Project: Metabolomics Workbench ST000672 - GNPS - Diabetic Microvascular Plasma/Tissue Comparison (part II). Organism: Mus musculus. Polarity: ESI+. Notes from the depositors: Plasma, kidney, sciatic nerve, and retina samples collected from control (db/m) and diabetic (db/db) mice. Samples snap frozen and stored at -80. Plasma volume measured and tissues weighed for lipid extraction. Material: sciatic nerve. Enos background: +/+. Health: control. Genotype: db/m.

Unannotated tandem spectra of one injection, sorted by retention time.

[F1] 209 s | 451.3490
451.3526 999
392.2875 13
304.9485 23
60.0857 40
60.0702 16
59.0628 242

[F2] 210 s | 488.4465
471.3418 231
471.3225 538
445.2571 90
428.1056 44
391.3446 168
359.2118 999
359.1847 80
315.1902 151
277.2147 236
233.1907 97
209.1179 123
176.9919 56
165.0883 45
133.0834 98
121.0676 70
88.1131 266

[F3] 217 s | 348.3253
348.3261 999
331.2776 41
331.2481 48
331.1742 30
330.9992 397
330.0591 18
313.2712 31
313.2421 24
313.1626 60
306.1869 52
306.1463 17
289.0807 40
280.2616 17
276.9005 35
264.1377 16
254.9949 85
252.9980 111
239.2380 31
235.0173 20
223.1255 20
182.1570 40
176.9913 142
174.9884 98
154.1270 37
113.0598 76
112.0721 40
100.9948 20
100.1108 37
98.9853 220
88.1140 21
86.1011 37
84.0843 22
83.0835 18
69.0722 47

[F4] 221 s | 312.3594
312.3623 999
295.2256 7
295.1931 103
295.1371 12
294.3112 14
284.1683 6
277.1890 9
270.1757 29
239.1234 17
226.1493 6
225.1761 5
221.1173 35
211.1645 15
211.1386 10
203.1063 7
193.1283 12
183.1019 43
165.0926 11
161.0921 11
139.1096 7
137.0580 5
127.0514 6
121.0660 9
102.0916 7
85.0367 6
60.0844 16
58.0674 8
57.0731 9

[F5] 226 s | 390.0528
373.3249 999
372.3163 166
355.3021 244
355.2768 569
355.0560 325
307.1833 302
271.9585 142
209.9772 187
184.8974 117
100.1109 129
88.1117 303
81.0690 78

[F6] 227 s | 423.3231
423.3236 999
406.3228 52
406.2644 22
405.3716 44
388.3240 29
363.0659 14
363.0243 7
350.3484 27
340.1757 27
324.3180 122
314.9987 19
302.9482 13
281.1023 12
269.9639 18
259.0075 24
258.9814 41
257.0600 12
257.0305 12
254.1479 17
239.1486 11
214.9892 128
214.9527 11
212.1045 21
197.0988 21
172.9823 19
154.9350 14
149.0228 13
100.1067 22
88.1142 63

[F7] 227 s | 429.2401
429.2376 999
369.1259 12
314.8422 12
309.0452 9
278.2098 8
272.1610 9
264.9872 8
262.8788 5
88.1135 21

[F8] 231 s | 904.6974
904.6871 297
887.3702 999
809.3201 45
769.2963 52

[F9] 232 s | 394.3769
377.3269 287
377.2764 44
377.2576 50
311.2036 125
311.1538 60
293.1763 58
281.1649 43
195.1294 48
170.0408 55
169.0402 85
168.0405 125
167.0359 62
152.0348 238
152.0253 52
151.0285 999
150.0244 778
149.0239 589
100.1138 60
88.1174 112
85.0452 63
84.0795 40
71.0842 53
59.0665 52

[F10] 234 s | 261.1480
226.1140 153
201.0596 336
201.0296 96
160.0375 300
160.0029 86
159.0359 342
158.9962 256
140.9996 40
140.0013 590
101.0175 136
99.9790 203
98.9770 999
71.9515 86

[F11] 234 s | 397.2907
397.2896 999
296.1595 120
285.1859 35
285.1619 174
276.9563 12
276.9280 77
232.9533 21
216.9500 20
197.1383 39
173.0398 262
166.0915 27
155.0318 225
102.1285 35
88.1148 78
71.0587 18

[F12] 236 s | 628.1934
628.1992 658
593.1514 74
445.1179 504
429.0865 234
429.0624 42
371.1280 59
371.0983 999
355.0717 954
341.0131 165
297.0869 123
281.0474 177
266.9960 248
241.0736 71
223.0636 263

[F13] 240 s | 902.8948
886.3647 999
885.3618 681
808.3206 47
807.3176 50
768.2885 60
767.2847 72

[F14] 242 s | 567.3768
567.3747 999
370.3539 372
369.3483 107

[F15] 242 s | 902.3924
902.3903 125
887.3182 53
886.3633 268
885.3624 999
807.3165 124
767.2847 151
689.2388 68
649.2082 58

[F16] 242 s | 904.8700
904.8630 86
888.3724 670
887.3710 999
886.3665 130
885.3622 336
809.3191 73
769.2910 79

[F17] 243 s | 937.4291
937.4308 76
903.3956 55
902.3973 146
902.3617 64
886.3770 69
886.3455 72
885.3580 999
807.3018 51
767.2859 82
689.2298 41

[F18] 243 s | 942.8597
942.8586 487
934.3490 101
904.8478 412
904.3364 999
886.3439 51
885.3665 622
807.3058 62
552.4079 43
59.0636 91

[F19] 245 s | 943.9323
941.4073 71
905.8432 62
905.3424 284
904.8464 64
904.3309 52
903.3963 55
887.3672 77
886.3688 377
885.3591 999
767.2846 50
59.0634 206

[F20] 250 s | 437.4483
437.4477 302
419.2492 53
392.2865 999
391.2805 79
377.2693 41
354.1632 40
350.3406 51
339.2879 87
338.3445 87
280.1629 126
279.1574 113
262.1576 45
256.9638 68
168.0359 51
167.0341 130
150.0274 294
149.0230 636
113.1309 48
88.1129 229

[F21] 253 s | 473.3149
473.3122 719
458.2918 44
443.2615 134
417.2446 63
415.2278 94
413.2632 999
402.2420 41
301.1480 62

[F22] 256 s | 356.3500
339.3351 866
339.2522 167
338.3348 65
311.1704 47
283.1812 78
282.2799 302
253.1448 176
227.1278 999
165.0903 151
133.0850 61
121.0645 200
102.1290 94
100.1124 60
88.1134 339
62.0628 138
57.0735 65

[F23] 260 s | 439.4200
439.4254 999
424.3770 40
422.3456 10
351.2138 27
286.1615 25
284.2962 33
284.2784 8
214.9483 14
156.1405 6
149.0243 6
123.1187 21
74.0618 33
59.0646 15
56.0537 7

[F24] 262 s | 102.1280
102.1293 999
60.0840 334
60.0476 395

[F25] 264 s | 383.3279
383.3329 999
323.2208 30
322.9885 30
271.1604 18
256.9624 18
229.1580 33
218.9607 41
157.0980 7
135.1151 26
127.0963 6
127.0851 6
115.0562 6
112.9202 12
95.0868 11
88.1106 23
62.0621 9
59.0608 11

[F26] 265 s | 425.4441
425.4460 466
408.3533 97
407.3670 162
365.3213 46
365.1864 46
365.0489 46
342.2428 59
338.1998 266
255.1398 51
240.1584 41
240.1520 120
239.1571 41
239.1428 132
89.0619 83
88.1126 999

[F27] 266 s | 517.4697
517.4667 999
457.3247 21
457.2915 11
457.2372 11
444.3899 29
444.3547 21
434.2789 10
432.2729 66
430.3655 15
417.2491 172
413.2593 10
378.3375 14
237.1141 8
127.0883 8
127.0756 8
123.1158 23
103.1329 7

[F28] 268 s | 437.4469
437.4433 999
420.3158 38
392.2867 284
391.2878 48
377.2907 146
350.3354 60
256.9591 42
167.0336 48
150.0262 103
149.0233 311
100.1131 947
88.1137 202
83.0878 88

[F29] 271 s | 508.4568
491.4638 80
491.4264 999
491.3015 139
467.1886 58
448.3745 76
448.3416 159
367.2716 52
239.1497 74
191.1049 83
133.0859 259
118.1219 628
89.1179 42
89.0573 68
88.1138 60

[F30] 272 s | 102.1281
102.1294 999
60.0845 317
60.0482 352
58.0683 20

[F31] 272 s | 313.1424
313.1406 553
205.0868 219
149.0244 999
98.9776 51
91.0559 355

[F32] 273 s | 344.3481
344.3515 696
327.2011 90
327.1707 61
327.0764 999
327.0104 300
251.0459 63
250.9963 141
233.0403 67
215.0243 71
174.9943 114
153.0723 42
152.0668 44
98.9846 183
88.1140 47

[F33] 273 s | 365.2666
365.2654 999
347.2814 51
323.2040 33
321.2335 49
264.1344 15
264.1229 30
222.0827 41
203.0559 78
199.0105 39
185.0394 62
156.9690 34
88.1123 43

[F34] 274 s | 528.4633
528.4629 999
511.3841 82
85.0302 17

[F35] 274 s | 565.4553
565.4561 999
297.1793 128
281.1872 123
252.1853 119
251.1776 22
237.1698 22
237.1600 14
224.0935 60
208.0988 20
208.0856 20
206.0829 20
179.0948 19
123.1169 51

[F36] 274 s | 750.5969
750.5989 366
732.5188 47
413.2986 47
413.2654 999
391.2741 52
184.0712 180

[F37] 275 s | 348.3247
331.2884 150
331.1695 150
331.0177 343
330.9994 776
255.0049 132
254.9933 88
252.9981 475
176.9885 165
174.9941 182
113.0604 771
98.9849 999
88.1137 155
69.0727 114

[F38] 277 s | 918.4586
918.4600 999
831.4220 154
503.1851 775

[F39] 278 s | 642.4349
642.4351 999
625.5189 42
625.4305 92
625.4013 426
601.4198 41
505.3503 601
487.3431 267
414.2775 52
385.2979 260
367.2930 27
239.2363 181
239.2263 26
111.0360 71
105.0707 87

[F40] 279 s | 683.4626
683.4652 999
629.2628 35
623.3552 9
623.3131 135
563.3296 25
545.2903 54
413.2747 65
326.2164 6
293.2206 12
293.1916 24
59.0641 58
